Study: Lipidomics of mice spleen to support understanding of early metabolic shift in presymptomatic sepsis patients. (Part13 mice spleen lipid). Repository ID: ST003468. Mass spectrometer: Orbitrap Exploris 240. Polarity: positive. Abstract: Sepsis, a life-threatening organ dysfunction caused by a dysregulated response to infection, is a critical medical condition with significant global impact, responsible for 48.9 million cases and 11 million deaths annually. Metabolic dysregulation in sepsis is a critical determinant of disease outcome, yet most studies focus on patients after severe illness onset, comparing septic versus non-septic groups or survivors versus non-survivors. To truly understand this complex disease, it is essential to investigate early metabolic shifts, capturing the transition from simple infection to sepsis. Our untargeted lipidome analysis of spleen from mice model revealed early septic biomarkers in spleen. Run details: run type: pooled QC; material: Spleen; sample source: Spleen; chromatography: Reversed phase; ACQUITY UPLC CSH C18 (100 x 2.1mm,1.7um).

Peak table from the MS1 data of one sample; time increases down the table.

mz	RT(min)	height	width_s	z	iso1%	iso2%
801.159	7.54	1.7e6	15	1	67	-
834.527	7.54	1.3e6	7	1	51	-
818.607	7.54	1.2e6	9	1	57	-
1060.237	7.54	1.1e6	9	-	-	-
729.123	7.54	7.2e5	6	1	65	-
841.153	7.54	6.9e5	8	-	-	-
859.129	7.54	6.5e5	8	-	-	-
816.621	7.54	5.3e5	10	-	-	-
518.493	7.55	9.2e5	7	-	-	-
843.156	7.55	7.9e5	8	-	-	-
537.507	7.55	6.0e5	6	-	-	-
700.573	7.56	3.9e6	7	1	45	16
788.544	7.56	8.8e5	9	-	-	-
682.563	7.56	6.1e5	6	-	-	-
847.543	7.56	5.8e5	9	-	-	-
804.161	7.56	5.1e5	10	-	-	-
1061.237	7.57	1.3e6	10	-	-	-
857.127	7.57	5.9e5	9	1	86	-
738.529	7.57	5.4e5	6	-	-	-
722.553	7.58	1.7e6	8	1	64	-
720.552	7.58	1.5e6	10	1	46	-
848.542	7.58	9.6e5	7	-	-	-
790.576	7.59	4.8e6	8	1	58	-
759.501	7.59	1.7e6	8	-	-	-
360.362	7.59	6.4e5	43	-	-	-
1182.831	7.61	6.1e5	4	-	-	-
781.054	7.62	7.3e5	7	-	-	-
769.558	7.62	6.4e5	8	2	89	-
580.107	7.62	5.2e5	8	-	-	-
838.559	7.63	4.8e6	8	1	52	19
796.525	7.63	4.6e6	7	1	44	-
758.641	7.63	3.5e6	7	1	46	-
203.086	7.63	1.8e6	13	-	-	-
986.219	7.63	1.8e6	11	1	98	84
842.522	7.63	1.7e6	9	1	51	20
687.183	7.63	1.1e6	8	-	-	-
831.657	7.63	9.8e5	10	1	75	-
688.181	7.63	9.6e5	7	1	44	-
777.542	7.63	7.9e5	6	2	150	-
758.223	7.64	2.2e6	7	1	68	-
863.287	7.64	2.1e6	8	1	68	40
725.164	7.64	1.6e6	5	-	-	-
398.762	7.64	8.7e5	9	-	-	-
777.326	7.64	8.3e5	6	-	-	-
563.075	7.64	6.6e5	5	-	-	-
802.247	7.65	2.5e6	7	1	76	-
862.287	7.65	2.2e6	9	-	-	-
711.204	7.65	1.3e6	8	-	-	-
726.164	7.65	1.3e6	8	1	53	-
712.204	7.65	1.1e6	7	1	64	-
579.105	7.65	1.0e6	10	-	-	-
910.510	7.65	7.2e5	10	-	-	-
832.295	7.66	2.6e6	6	1	61	57
686.182	7.66	1.9e6	8	-	-	-
790.249	7.66	1.4e6	7	1	68	67
984.236	7.68	6.8e5	18	1	99	-
667.177	7.70	1.5e6	8	1	69	-
690.508	7.70	1.1e6	8	1	39	-
1001.269	7.75	1.1e6	10	-	-	-
879.286	7.75	8.5e5	9	-	-	-
1074.287	7.76	8.8e5	10	1	106	-
1003.266	7.76	6.0e5	12	1	59	-
906.313	7.78	1.4e6	9	1	74	-
878.285	7.78	1.3e6	7	-	-	-
717.590	7.78	1.0e6	10	-	-	-
686.219	7.79	4.1e6	11	-	-	-
688.217	7.79	1.9e6	12	1	52	-
1000.268	7.79	1.3e6	11	-	-	-
721.163	7.79	1.1e6	7	1	73	68
714.251	7.79	8.8e5	8	-	-	-
702.314	7.79	7.9e5	8	1	44	-
707.228	7.79	6.9e5	7	1	27	-
893.303	7.79	6.2e5	14	-	-	-
447.118	7.79	5.6e5	8	1	34	-
716.250	7.79	5.5e5	7	1	64	-
445.120	7.80	2.3e6	8	-	-	-
727.246	7.82	6.5e5	9	-	-	-
715.250	7.82	6.1e5	8	-	-	-
788.543	7.83	5.9e6	8	-	-	-
593.158	7.83	3.0e6	7	1	48	37
742.283	7.83	2.6e6	8	1	57	-
911.292	7.83	1.8e6	8	1	54	19
873.159	7.83	1.8e6	8	1	81	-
732.263	7.83	1.3e6	7	-	-	-
718.593	7.83	5.8e5	7	-	-	-
810.525	7.83	5.3e5	9	-	-	-
880.261	7.84	6.5e6	8	1	81	69
857.185	7.84	1.7e6	8	1	76	78
955.245	7.84	7.4e5	8	1	85	-
373.098	7.84	5.8e5	12	-	-	-
908.292	7.85	4.9e6	8	1	84	67
894.277	7.85	3.1e6	9	1	80	67
817.191	7.85	1.3e6	6	1	71	69
820.585	7.85	1.1e6	7	1	56	-
822.541	7.85	1.1e6	6	1	53	26
816.551	7.85	8.7e5	8	1	57	-
933.127	7.85	6.8e5	6	1	74	83
917.151	7.85	6.2e5	6	1	90	75
806.567	7.87	4.2e6	7	1	52	-
912.197	7.87	3.4e6	8	1	92	81
789.547	7.87	2.7e6	10	-	-	-
940.228	7.87	1.6e6	7	1	88	79
968.258	7.87	1.4e6	8	1	89	87
875.159	7.87	1.4e6	8	1	69	50
856.585	7.87	7.8e5	5	1	51	-
762.504	7.88	1.6e6	8	1	46	-
864.230	7.88	5.5e5	10	1	68	75
1064.213	7.92	8.9e5	6	-	-	-
989.214	7.92	6.9e5	10	-	-	-
1120.277	7.92	6.2e5	3	1	47	-
1045.205	7.93	7.1e5	4	-	-	-
1221.202	7.95	2.7e6	6	-	-	-
1164.137	7.95	2.6e6	7	-	-	-
1223.199	7.95	1.8e6	5	-	-	-
792.592	7.97	6.4e6	12	-	-	-
950.284	7.97	3.5e6	10	-	-	-
939.286	7.99	3.5e6	11	-	-	-
1220.200	7.99	2.5e6	5	-	-	-
971.314	7.99	2.2e6	3	-	-	-
940.285	8.00	3.4e6	12	1	51	-
975.281	8.00	2.9e6	8	1	78	-
266.999	8.00	2.5e6	6	-	-	-
225.043	8.01	4.5e6	10	-	-	-
819.211	8.01	3.5e6	6	-	-	-
231.321	8.01	3.0e6	9	-	-	-
231.820	8.01	2.1e6	10	-	-	-
231.563	8.01	2.1e6	8	-	-	-
951.282	8.02	6.7e6	11	-	-	-
231.071	8.02	4.2e6	10	-	-	-
932.217	8.02	4.1e6	6	1	73	-
655.123	8.02	3.4e6	6	-	-	-
341.018	8.02	2.9e6	5	-	-	-
911.247	8.02	2.4e6	6	-	-	-
519.138	8.02	2.0e6	10	-	-	-
231.814	8.02	1.7e6	8	-	-	-
297.082	8.02	1.6e6	9	-	-	-
965.297	8.03	7.3e6	10	-	-	-
285.010	8.03	7.0e6	10	1	32	-
793.594	8.03	4.1e6	11	-	-	-
357.067	8.03	4.0e6	6	-	-	-
909.246	8.03	3.4e6	10	-	-	-
933.267	8.03	3.4e6	10	-	-	-
223.064	8.03	2.8e6	8	-	-	-
227.451	8.03	2.5e6	6	-	-	-
415.037	8.03	2.4e6	11	-	-	-
227.022	8.03	2.3e6	10	-	-	-
1167.134	8.03	2.2e6	8	-	-	-
269.978	8.03	1.9e6	10	-	-	-
231.442	8.03	1.7e6	6	-	-	-
445.120	8.04	6.1e6	8	1	48	-
308.026	8.04	4.5e6	10	-	-	-
231.571	8.04	2.8e6	10	-	-	-
361.026	8.04	2.7e6	9	-	-	-
231.063	8.04	2.4e6	10	-	-	-
281.051	8.04	2.2e6	9	-	-	-
283.030	8.04	2.1e6	5	-	-	-
270.975	8.04	1.6e6	8	-	-	-
653.125	8.05	5.9e6	9	1	59	-
356.070	8.05	5.8e6	8	-	-	-
203.081	8.05	5.0e6	7	-	-	-
986.330	8.05	3.4e6	8	-	-	-
855.244	8.05	3.4e6	3	-	-	-
980.272	8.05	2.1e6	7	-	-	-
977.283	8.05	2.1e6	8	-	-	-
836.224	8.05	1.9e6	10	-	-	-
892.293	8.05	1.6e6	8	-	-	-
360.029	8.06	4.9e6	10	-	-	-
970.317	8.06	4.7e6	11	-	-	-
248.059	8.06	1.8e6	11	-	-	-
628.195	8.06	1.8e6	34	-	-	-
344.976	8.06	1.6e6	5	-	-	-
938.285	8.07	3.5e6	12	-	-	-
833.224	8.08	5.4e6	7	1	78	69
925.427	8.08	4.9e6	5	1	92	-
878.284	8.08	3.6e6	10	1	70	-
911.219	8.09	3.3e6	7	-	-	-
746.259	8.09	1.0e6	20	-	-	-
885.259	8.13	3.4e6	8	-	-	-
745.261	8.13	1.3e6	34	-	-	-
775.595	8.13	1.2e6	8	-	-	-
821.190	8.14	2.9e6	8	1	53	-
782.569	8.14	1.6e6	13	-	-	-
629.195	8.14	1.2e6	30	-	-	-
835.605	8.14	1.1e6	9	-	-	-
922.309	8.14	7.5e5	7	-	-	-
796.584	8.15	1.4e6	7	-	-	-
727.144	8.15	7.4e5	5	-	-	-
752.607	8.16	4.8e6	9	-	-	-
913.291	8.16	4.3e6	8	1	33	-
692.558	8.16	2.7e6	7	-	-	-
747.151	8.16	2.4e6	8	1	60	26
879.243	8.16	2.2e6	9	-	-	-
923.310	8.16	8.8e5	5	-	-	-
745.152	8.17	3.8e6	5	-	-	-
746.153	8.17	3.0e6	7	-	-	-
878.242	8.17	2.3e6	8	-	-	-
702.212	8.17	2.1e6	16	-	-	-
866.246	8.17	1.7e6	8	1	67	69
886.258	8.18	1.1e6	8	-	-	-
837.208	8.18	6.7e5	9	-	-	-
